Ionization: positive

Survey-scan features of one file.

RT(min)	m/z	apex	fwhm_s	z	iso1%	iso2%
17.05	627.562	3.4e1	9	-	-	-
17.05	542.572	2.8e1	3	-	-	-
17.05	531.387	2.7e1	5	-	-	-
17.05	625.533	1.8e1	5	-	-	-
17.05	380.338	1.4e1	3	-	-	-
17.06	357.267	5.0e1	6	-	-	-
17.06	536.522	4.8e1	23	-	-	-
17.06	522.504	4.5e1	7	-	-	-
17.06	656.605	4.2e1	10	-	-	-
17.06	613.539	4.1e1	5	-	-	-
17.06	526.539	3.9e1	12	-	-	-
17.06	686.666	3.7e1	7	-	-	-
17.06	685.633	3.6e1	11	-	-	-
17.06	537.525	3.5e1	4	-	-	-
17.06	933.535	3.0e1	7	-	-	-
17.06	584.615	2.9e1	7	-	-	-
17.06	506.476	2.6e1	6	-	-	-
17.06	519.477	2.5e1	7	-	-	-
17.06	740.703	2.4e1	10	-	-	-
17.06	730.721	2.3e1	7	-	-	-
17.06	149.028	2.2e1	2	-	-	-
17.06	102.092	2.0e1	5	-	-	-
17.06	533.379	2.0e1	10	-	-	-
17.06	493.453	1.9e1	9	-	-	-
17.06	975.557	1.7e1	4	-	-	-
17.06	818.643	1.0e1	3	-	-	-
17.06	587.531	4.5e1	5	-	-	-
17.06	601.557	3.7e1	5	-	-	-
17.06	586.532	3.6e1	14	-	-	-
17.06	546.510	3.6e1	5	-	-	-
17.07	665.666	5.0e1	6	-	-	-
17.07	684.634	4.2e1	9	-	-	-
17.07	512.529	3.5e1	6	-	-	-
17.07	570.603	2.9e1	9	-	-	-
17.07	507.451	2.3e1	4	-	-	-
17.07	226.959	2.2e1	4	-	-	-
17.08	579.562	5.3e1	3	-	-	-
17.08	577.547	5.0e1	4	-	-	-
17.08	663.658	4.7e1	8	-	-	-
17.08	548.519	4.5e1	10	-	-	-
17.08	510.504	4.0e1	9	-	-	-
17.08	670.632	3.9e1	7	-	-	-
17.08	691.703	3.6e1	4	-	-	-
17.08	558.499	3.0e1	4	-	-	-
17.08	541.561	2.5e1	12	-	-	-
17.08	521.491	2.3e1	5	-	-	-
17.08	358.272	1.4e1	5	-	-	-
17.09	651.664	4.1e1	13	-	-	-
17.09	385.302	4.0e1	12	-	-	-
17.09	643.585	4.0e1	6	-	-	-
17.09	629.576	3.5e1	5	-	-	-
17.09	217.112	3.3e1	14	-	-	-
17.09	441.309	3.1e1	3	-	-	-
17.09	532.488	2.6e1	5	-	-	-
17.09	505.446	2.4e1	6	-	-	-
17.09	556.474	2.3e1	5	-	-	-
17.09	527.437	2.1e1	5	-	-	-
17.09	713.670	1.9e1	5	-	-	-
17.09	265.971	1.7e1	8	-	-	-
17.09	481.443	1.5e1	4	-	-	-
17.09	465.416	1.2e1	4	-	-	-
17.10	538.539	5.0e1	7	-	-	-
17.10	567.569	4.4e1	7	-	-	-
17.10	573.515	4.1e1	6	-	-	-
17.10	391.296	3.6e1	7	-	-	-
17.10	547.508	2.8e1	8	-	-	-
17.10	497.491	2.0e1	4	-	-	-
17.11	654.614	5.1e1	8	-	-	-
17.11	575.539	4.6e1	12	-	-	-
17.11	489.355	3.5e1	7	-	-	-
17.11	893.502	2.2e1	4	-	-	-
17.11	633.455	1.4e1	3	-	-	-
17.11	496.477	4.1e1	5	-	-	-
17.11	705.717	3.0e1	9	-	-	-
17.11	699.624	2.9e1	5	-	-	-
17.11	543.457	2.3e1	4	-	-	-
17.11	584.504	2.1e1	3	-	-	-
17.11	760.674	1.9e1	3	-	-	-
17.11	529.440	1.8e1	3	-	-	-
17.12	401.297	4.8e1	5	-	-	-
17.12	666.691	4.5e1	4	-	-	-
17.12	677.668	4.3e1	6	-	-	-
17.12	642.607	4.2e1	3	-	-	-
17.12	487.380	3.4e1	11	-	-	-
17.12	732.702	3.1e1	3	-	-	-
17.12	103.959	2.4e1	28	-	-	-
17.12	459.342	2.0e1	3	-	-	-
17.12	415.308	1.9e1	4	-	-	-
17.12	444.338	1.5e1	6	-	-	-
17.13	554.577	5.3e1	8	-	-	-
17.13	591.560	5.0e1	3	-	-	-
17.13	718.702	4.4e1	5	-	-	-
17.13	146.985	4.4e1	8	-	-	-
17.13	657.608	4.3e1	4	-	-	-
17.13	522.496	3.9e1	5	-	-	-
17.13	539.537	3.5e1	25	-	-	-
17.13	445.320	3.3e1	8	-	-	-
17.13	313.240	3.1e1	15	-	-	-
17.13	508.484	2.7e1	8	-	-	-
17.13	393.306	2.5e1	4	-	-	-
17.13	495.469	1.9e1	4	-	-	-
17.13	504.454	1.6e1	6	-	-	-
17.13	577.385	1.5e1	4	-	-	-
17.14	672.637	4.4e1	2	-	-	-
17.14	406.330	3.7e1	4	-	-	-
17.14	525.527	3.0e1	6	-	-	-
17.14	556.588	2.6e1	9	-	-	-
17.14	575.418	2.4e1	6	-	-	-
17.14	470.478	1.7e1	3	-	-	-
17.15	534.508	4.5e1	13	-	-	-
17.15	659.618	4.4e1	9	-	-	-
17.15	542.567	2.9e1	6	-	-	-
17.16	658.628	5.0e1	4	-	-	-
17.16	546.505	3.4e1	8	-	-	-
17.16	707.513	2.4e1	5	-	-	-
17.16	758.731	2.4e1	4	-	-	-
17.16	526.440	2.3e1	4	-	-	-
17.16	506.465	2.0e1	7	-	-	-
17.17	419.324	3.8e1	6	-	-	-
17.17	625.645	3.7e1	6	-	-	-
17.17	704.719	3.2e1	2	-	-	-
17.17	689.686	3.1e1	4	-	-	-
17.17	473.357	2.5e1	6	-	-	-
17.17	531.473	2.2e1	8	-	-	-
17.17	519.459	2.0e1	5	-	-	-
17.17	136.026	1.6e1	5	-	-	-
17.17	392.297	1.4e1	6	-	-	-
17.17	649.630	5.3e1	5	-	-	-
17.17	702.425	4.5e1	4	-	-	-
17.17	526.544	4.2e1	4	-	-	-
17.17	721.562	4.0e1	6	-	-	-
17.17	520.487	3.7e1	10	-	-	-
17.17	146.989	3.4e1	5	-	-	-
17.17	845.666	3.2e1	6	-	-	-
17.17	440.367	2.9e1	5	-	-	-
17.17	706.733	2.8e1	4	-	-	-
17.17	569.591	2.3e1	4	-	-	-
17.17	621.440	2.0e1	4	-	-	-
17.17	111.021	1.1e1	6	-	-	-
17.18	413.276	4.5e1	2	-	-	-
17.18	737.572	3.9e1	5	-	-	-
17.18	391.288	3.8e1	8	-	-	-
17.18	774.562	2.3e1	6	-	-	-
17.18	960.596	2.0e1	4	-	-	-
17.18	518.466	1.9e1	9	-	-	-
17.19	339.354	4.1e1	4	-	-	-
17.19	744.525	3.0e1	6	-	-	-
17.19	556.479	2.7e1	5	-	-	-
17.19	640.687	1.8e1	3	-	-	-
17.19	481.451	1.6e1	5	-	-	-
17.20	702.691	4.8e1	3	-	-	-
17.20	627.576	3.6e1	5	-	-	-
17.20	689.670	3.1e1	14	-	-	-
17.20	585.516	2.4e1	7	-	-	-
17.20	597.516	2.2e1	6	-	-	-
17.21	696.508	5.0e1	3	-	-	-
17.21	589.538	5.0e1	5	-	-	-
17.21	357.264	4.5e1	7	-	-	-
17.21	737.551	3.7e1	5	-	-	-
17.21	533.368	1.9e1	7	-	-	-
17.21	468.455	1.7e1	5	-	-	-
17.21	470.478	1.2e1	4	-	-	-
17.22	533.490	3.6e1	4	-	-	-
17.22	707.626	2.1e1	5	-	-	-
17.22	514.542	2.1e1	14	-	-	-
17.22	453.410	1.6e1	5	-	-	-
17.22	399.317	5.3e1	11	-	-	-
17.22	538.543	5.0e1	2	-	-	-
17.22	628.580	4.7e1	5	-	-	-
17.22	574.533	4.5e1	4	-	-	-
17.22	643.597	4.4e1	13	-	-	-
17.22	684.641	4.1e1	8	-	-	-
17.22	537.516	3.8e1	3	-	-	-
17.22	413.281	3.6e1	8	-	-	-
17.22	645.622	3.4e1	4	-	-	-
17.22	523.504	3.1e1	16	-	-	-
17.22	408.373	1.8e1	3	-	-	-
17.22	147.935	1.6e1	7	-	-	-
17.23	534.500	3.8e1	7	-	-	-
17.23	406.338	3.2e1	11	-	-	-
17.23	752.723	2.4e1	5	-	-	-
17.23	530.467	2.0e1	4	-	-	-
17.24	536.521	5.1e1	21	-	-	-
17.24	675.643	5.0e1	5	-	-	-
17.24	673.627	4.5e1	3	-	-	-
17.24	146.985	3.6e1	13	-	-	-
17.24	496.485	3.6e1	4	-	-	-
17.24	671.615	3.4e1	11	-	-	-
17.24	613.546	3.1e1	6	-	-	-
17.24	498.504	2.4e1	8	-	-	-
17.25	603.560	5.1e1	6	-	-	-
17.25	562.527	5.0e1	3	-	-	-
17.25	443.340	4.9e1	10	-	-	-
17.25	574.541	4.9e1	15	-	-	-
17.25	445.321	3.8e1	6	-	-	-
17.25	698.660	3.5e1	10	-	-	-
17.25	667.695	2.7e1	3	-	-	-
17.25	236.987	1.6e1	3	-	-	-
17.26	670.616	4.7e1	4	-	-	-
17.26	734.724	4.1e1	5	-	-	-
17.26	561.516	3.8e1	16	-	-	-
17.26	718.706	3.7e1	2	-	-	-
17.26	537.522	3.3e1	10	-	-	-
17.26	577.388	2.7e1	5	-	-	-
17.26	713.693	2.3e1	4	-	-	-
17.27	692.688	5.1e1	4	-	-	-
17.27	675.655	5.0e1	9	-	-	-
17.27	688.658	4.8e1	4	-	-	-
17.27	571.499	3.5e1	9	-	-	-
17.27	512.520	3.4e1	4	-	-	-
17.27	525.518	3.0e1	8	-	-	-
17.27	515.427	2.8e1	4	-	-	-
17.27	528.556	2.3e1	7	-	-	-
17.27	885.574	1.8e1	6	-	-	-
17.28	547.488	4.2e1	3	-	-	-
17.28	102.130	3.7e1	46	-	-	-
17.28	535.498	3.3e1	4	-	-	-
17.28	695.671	3.3e1	2	-	-	-
17.28	129.991	2.7e1	7	-	-	-
17.28	393.305	2.0e1	8	-	-	-
17.28	524.521	5.2e1	6	-	-	-
17.28	401.290	5.1e1	12	-	-	-
17.28	706.701	4.8e1	4	-	-	-
17.28	563.526	4.8e1	9	-	-	-
17.28	626.663	3.4e1	7	-	-	-
17.28	685.638	3.1e1	4	-	-	-
17.28	683.621	3.0e1	9	-	-	-
17.28	147.940	1.2e1	6	-	-	-
17.29	637.649	4.9e1	6	-	-	-
17.29	565.545	4.4e1	4	-	-	-
17.29	587.520	4.3e1	7	-	-	-
17.29	712.668	3.0e1	8	-	-	-
17.29	545.477	2.8e1	7	-	-	-
17.29	541.561	2.6e1	6	-	-	-
17.29	226.959	2.2e1	8	-	-	-
17.29	527.430	1.9e1	11	-	-	-
17.29	753.734	1.4e1	3	-	-	-
17.30	560.516	4.7e1	9	-	-	-
17.30	443.330	4.5e1	4	-	-	-
17.30	701.664	3.9e1	4	-	-	-
17.30	273.172	3.0e1	9	-	-	-
17.30	558.509	3.0e1	5	-	-	-
17.30	528.432	2.3e1	7	-	-	-
17.30	261.145	1.8e1	8	-	-	-
17.30	512.420	1.3e1	3	-	-	-
17.31	720.700	5.2e1	4	-	-	-
17.31	659.628	4.7e1	15	-	-	-
17.31	657.599	4.4e1	11	-	-	-
17.31	112.090	3.0e1	17	-	-	-
17.31	438.393	2.2e1	7	-	-	-
17.31	484.492	1.8e1	4	-	-	-
17.31	514.537	1.7e1	6	-	-	-
17.31	396.348	1.6e1	4	-	-	-
17.31	124.093	1.2e1	8	-	-	-
17.32	399.310	3.8e1	4	-	-	-
17.32	546.502	3.6e1	7	-	-	-
17.32	687.642	3.6e1	11	-	-	-
17.32	558.496	3.1e1	7	-	-	-
17.32	511.511	2.3e1	10	-	-	-
17.32	380.332	1.4e1	10	-	-	-
17.33	565.552	4.8e1	3	-	-	-
17.33	744.693	3.4e1	4	-	-	-
17.33	371.285	2.8e1	12	-	-	-
17.33	740.680	2.6e1	4	-	-	-
17.33	614.565	4.8e1	6	-	-	-
17.33	670.631	4.5e1	4	-	-	-
17.33	585.503	3.2e1	7	-	-	-
17.33	626.659	2.7e1	5	-	-	-
17.33	619.455	1.7e1	4	-	-	-
17.34	600.552	4.6e1	13	-	-	-
17.34	671.636	3.9e1	5	-	-	-
17.34	534.501	3.8e1	9	-	-	-
17.34	686.664	3.4e1	4	-	-	-
17.34	217.108	3.3e1	8	-	-	-
17.34	584.623	2.9e1	7	-	-	-
17.34	509.486	2.8e1	7	-	-	-
17.34	421.338	2.6e1	5	-	-	-
17.34	371.278	2.5e1	4	-	-	-
17.34	470.474	1.6e1	8	-	-	-
17.35	702.684	4.4e1	4	-	-	-
17.35	357.268	3.9e1	14	-	-	-
17.35	532.497	2.2e1	4	-	-	-
17.35	273.176	2.1e1	4	-	-	-
17.35	597.510	1.8e1	6	-	-	-
17.36	589.553	4.8e1	3	-	-	-
17.36	570.482	3.3e1	9	-	-	-
17.36	489.378	2.8e1	7	-	-	-
17.36	313.242	2.8e1	9	-	-	-
17.36	766.702	2.5e1	6	-	-	-
17.36	715.713	2.2e1	3	-	-	-
17.36	341.272	1.9e1	3	-	-	-
17.37	700.659	4.9e1	11	-	-	-
17.37	401.293	3.8e1	11	-	-	-
17.37	525.518	3.5e1	7	-	-	-
17.37	443.334	3.2e1	22	-	-	-
17.37	758.729	3.2e1	8	-	-	-
17.37	413.272	3.0e1	6	-	-	-
17.37	621.441	2.0e1	6	-	-	-
17.37	424.367	1.9e1	4	-	-	-
17.37	764.733	1.9e1	5	-	-	-
17.37	486.507	1.5e1	5	-	-	-
17.37	358.266	1.0e1	4	-	-	-
17.38	649.644	4.7e1	5	-	-	-
17.38	736.718	3.2e1	4	-	-	-
17.38	683.644	3.1e1	6	-	-	-
17.38	482.428	2.6e1	3	-	-	-
17.38	422.360	1.3e1	3	-	-	-
17.39	575.533	4.4e1	6	-	-	-
17.39	685.448	4.3e1	8	-	-	-
17.39	547.500	3.6e1	6	-	-	-
17.39	421.346	1.6e1	4	-	-	-
17.39	530.479	2.3e1	7	-	-	-
17.39	556.473	2.2e1	8	-	-	-
17.40	526.541	4.4e1	11	-	-	-
17.40	655.613	4.1e1	5	-	-	-
17.40	615.569	3.7e1	4	-	-	-
17.40	691.674	3.4e1	7	-	-	-
17.40	506.475	3.0e1	6	-	-	-
17.40	570.602	2.9e1	8	-	-	-
17.41	637.641	5.2e1	10	-	-	-
17.41	574.529	3.9e1	4	-	-	-
17.41	512.520	3.5e1	5	-	-	-
17.41	519.462	2.4e1	6	-	-	-
17.41	335.287	1.4e1	4	-	-	-
17.41	771.708	1.2e1	5	-	-	-
17.42	534.508	3.6e1	4	-	-	-
17.42	273.171	2.9e1	4	-	-	-
17.42	391.296	2.3e1	7	-	-	-
17.42	124.092	1.6e1	4	-	-	-
17.43	672.650	4.0e1	6	-	-	-
17.43	612.662	3.2e1	5	-	-	-
17.43	740.701	2.3e1	3	-	-	-
17.43	371.281	2.1e1	5	-	-	-
17.43	124.088	1.5e1	7	-	-	-
17.44	707.675	3.6e1	4	-	-	-
17.44	521.482	2.7e1	5	-	-	-
17.44	527.531	2.1e1	5	-	-	-
17.44	600.559	4.8e1	6	-	-	-
17.44	708.697	4.7e1	6	-	-	-
17.44	617.579	4.6e1	8	-	-	-
17.44	553.551	4.4e1	7	-	-	-
17.44	821.577	2.1e1	3	-	-	-
17.44	366.325	1.9e1	8	-	-	-
17.44	577.399	1.4e1	6	-	-	-
17.45	718.711	4.0e1	3	-	-	-
17.45	569.585	3.2e1	7	-	-	-
17.45	445.319	3.0e1	9	-	-	-
17.45	583.484	2.3e1	11	-	-	-
17.45	112.090	2.1e1	6	-	-	-
17.45	876.674	1.1e1	2	-	-	-
17.46	690.687	4.9e1	5	-	-	-
17.46	677.659	4.1e1	4	-	-	-
17.46	573.515	3.7e1	7	-	-	-
17.46	413.278	3.1e1	9	-	-	-
17.46	531.465	2.5e1	6	-	-	-
17.46	599.646	1.5e1	5	-	-	-
17.47	656.624	3.7e1	5	-	-	-
17.47	639.671	2.5e1	10	-	-	-
17.47	557.475	2.5e1	6	-	-	-
17.47	129.990	2.2e1	9	-	-	-
17.48	537.528	3.1e1	3	-	-	-
17.48	544.489	2.9e1	16	-	-	-
17.48	572.489	2.6e1	8	-	-	-
17.48	542.570	2.4e1	5	-	-	-
17.48	410.360	1.5e1	3	-	-	-
17.49	561.508	3.8e1	3	-	-	-
17.49	551.537	3.7e1	11	-	-	-
17.49	697.644	3.5e1	6	-	-	-
17.49	685.624	3.2e1	3	-	-	-
17.49	429.317	2.6e1	6	-	-	-
17.49	500.530	1.1e1	5	-	-	-
17.50	526.529	4.5e1	6	-	-	-
17.50	628.591	4.3e1	4	-	-	-
17.50	615.564	4.1e1	7	-	-	-
17.50	599.532	4.1e1	13	-	-	-
17.50	752.716	3.0e1	4	-	-	-
17.50	724.696	3.0e1	5	-	-	-
17.50	754.682	2.6e1	7	-	-	-
17.50	339.345	2.6e1	6	-	-	-
17.50	484.393	2.2e1	3	-	-	-
17.50	662.476	1.9e1	4	-	-	-
17.50	514.541	1.9e1	7	-	-	-
17.50	500.523	1.6e1	8	-	-	-
17.50	565.539	4.9e1	4	-	-	-
17.50	726.673	3.0e1	5	-	-	-
17.50	543.459	1.9e1	8	-	-	-
17.50	391.289	1.8e1	3	-	-	-
17.51	682.634	4.6e1	6	-	-	-
17.51	567.573	4.6e1	16	-	-	-
17.51	706.526	1.7e1	6	-	-	-
17.51	335.287	1.2e1	4	-	-	-
17.52	522.500	4.5e1	12	-	-	-
17.52	561.520	4.4e1	3	-	-	-
17.52	567.562	4.2e1	6	-	-	-
17.52	547.499	4.1e1	4	-	-	-
17.52	553.559	3.5e1	6	-	-	-
17.52	765.532	3.4e1	7	-	-	-
17.52	525.525	3.3e1	6	-	-	-
17.52	653.675	3.3e1	3	-	-	-
17.52	492.457	2.1e1	11	-	-	-
